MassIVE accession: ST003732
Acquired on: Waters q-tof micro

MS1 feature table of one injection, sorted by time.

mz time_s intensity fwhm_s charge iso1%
841.718 386 1.9e3 3 1 58
829.708 386 4.9e3 2 - -
828.676 386 3.1e3 3 - -
810.659 386 2.1e3 4 - -
789.604 386 1.7e3 2 - -
790.587 386 1.7e3 2 - -
784.636 386 1.7e3 3 - -
805.574 386 2.2e3 2 1 50
784.650 386 1.7e3 3 1 76
832.682 387 6.1e3 3 1 45
694.680 387 5.1e3 3 - -
948.738 387 3.1e3 4 1 67
858.721 387 3.0e3 2 - -
813.686 387 2.0e3 2 - -
1026.785 387 3.4e3 3 1 56
839.694 387 3.3e3 3 1 61
815.692 387 2.4e3 3 1 34
790.557 388 2.6e3 8 - -
695.682 388 2.2e3 2 1 33
856.711 388 3.4e3 4 1 58
676.652 388 1.4e3 3 - -
632.631 388 1.3e3 2 - -
760.582 388 2.0e3 13 1 46
722.510 388 1.9e3 22 - -
946.722 388 4.4e3 3 1 70
630.615 388 4.6e3 3 - -
686.581 388 3.6e3 2 - -
706.678 388 2.2e3 3 1 53
857.706 388 1.9e3 2 - -
790.682 388 1.8e3 3 1 65
1050.787 388 1.7e3 2 1 72
670.609 389 6.6e3 3 1 40
880.709 389 3.3e3 3 1 59
649.626 389 1.7e3 3 - -
828.659 389 1.6e3 1 - -
922.721 389 2.8e3 2 1 77
648.622 389 4.0e3 2 - -
664.455 389 2.2e3 11 - -
687.586 389 1.5e3 1 - -
662.583 390 5.9e3 2 1 54
